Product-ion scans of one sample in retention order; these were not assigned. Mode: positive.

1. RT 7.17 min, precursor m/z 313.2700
95.0815:5 99.1110:2 105.0326:2 109.1011:2 113.1292:2 125.0927:2 135.1220:2 149.0131:2 149.0583:24 155.1017:3 158.1224:2 239.2335:3 240.2440:2 257.2169:2 275.2632:2 295.2285:4 311.2477:4 313.2684:100

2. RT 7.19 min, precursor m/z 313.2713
105.0376:11 107.0671:11 109.1007:12 121.1054:12 144.9953:9 147.1098:10 149.0567:100 155.1081:9 174.1212:10 183.1068:9 185.1094:9 211.1306:11 250.1859:9 265.3169:9 293.1784:10 295.2219:11 311.1819:16 311.2491:15

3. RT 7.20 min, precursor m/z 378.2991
97.0987:2 98.0569:2 125.0832:4 164.1050:8 189.1097:6 206.1990:2 208.1781:6 208.2042:40 209.2049:3 234.1826:18 235.1845:3 262.2047:2 332.2980:7 360.2849:41 361.2910:8 376.2446:2 376.3167:2 378.2955:100

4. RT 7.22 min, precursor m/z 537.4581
124.0488:10 207.1343:11 237.1861:10 238.1759:18 239.2069:11 255.1912:12 255.2113:25 256.1922:13 256.2401:8 257.2632:12 273.2148:15 282.2801:16 325.1957:8 350.3369:28 367.3728:12 519.3842:9 535.3699:14 537.4582:100

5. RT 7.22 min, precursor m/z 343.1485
91.0431:8 97.0608:7 98.0939:7 105.0316:15 163.0735:100 164.0805:13 231.1941:7 247.2370:9 265.2555:21 277.2168:17 282.2755:72 283.2771:32 295.1681:8 295.2136:7 310.2674:7 323.2341:14 341.2556:17 341.2838:15

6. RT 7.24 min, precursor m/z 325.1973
95.0819:6 99.0733:7 109.1004:6 111.0636:4 114.0891:6 135.1166:8 151.1111:7 179.1384:24 180.1406:5 265.2492:6 277.2172:40 278.2108:13 282.2103:5 282.2705:18 283.2802:16 305.2437:5 323.2484:9 325.1943:100

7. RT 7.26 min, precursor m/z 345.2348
105.0343:6 151.0923:5 161.1161:5 163.0375:8 163.0705:69 164.0758:22 179.1391:5 189.1053:5 197.0870:6 199.1402:11 214.1846:5 227.1148:7 245.2245:5 246.1823:7 328.2692:6 343.2188:8 343.2491:7 345.2383:100

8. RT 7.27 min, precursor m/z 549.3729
98.0219:10 169.0661:11 212.1929:11 229.1199:11 241.1054:11 252.1126:10 253.1521:14 337.0544:10 337.1006:33 400.3399:12 502.4033:10 533.3581:11 546.3231:21 546.3985:100 547.2865:13 547.3511:27 547.4117:23 549.3667:76

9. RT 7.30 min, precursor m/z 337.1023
93.0691:1 95.0886:3 107.0848:2 109.0981:2 135.1162:3 137.0503:2 149.1349:2 156.1326:2 195.1727:2 205.1902:1 222.0739:2 225.9664:2 249.1768:1 261.2239:1 262.1446:1 265.2507:4 319.1969:1 337.0998:100

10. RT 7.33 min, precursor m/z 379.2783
122.0635:2 163.1021:3 179.1268:2 185.1354:4 205.1250:2 237.0814:2 247.1425:2 263.1971:3 265.1826:3 296.2465:2 332.2299:2 337.1047:2 360.2753:3 361.2941:2 361.3192:3 372.2454:2 377.3060:13 379.2765:100

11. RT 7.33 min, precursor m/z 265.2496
97.0968:72 99.0786:81 107.0817:57 111.0845:85 144.1455:93 149.1233:93 163.0948:53 180.9785:83 183.1682:57 205.1710:93 209.1212:100 246.2290:53 247.0993:53 247.1682:44 247.2604:57 248.2483:61 257.1502:53 263.2248:86

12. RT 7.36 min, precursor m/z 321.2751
95.0835:98 97.0656:35 109.0992:95 111.1161:39 125.0887:43 137.0960:41 151.0977:55 151.1410:50 159.1123:34 161.1351:35 163.1462:44 191.1269:44 243.2094:51 261.2140:100 277.2188:41 279.2359:38 281.2481:34 306.2842:43

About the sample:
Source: Homo sapiens
Mass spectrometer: maXis
Study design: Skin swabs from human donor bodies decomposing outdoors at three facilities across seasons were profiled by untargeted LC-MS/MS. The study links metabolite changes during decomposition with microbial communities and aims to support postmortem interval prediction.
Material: skin swab
Clinical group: deceased
Method: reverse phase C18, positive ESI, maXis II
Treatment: decomposition of donor body outdoors
Extract: 80% methanol
Title: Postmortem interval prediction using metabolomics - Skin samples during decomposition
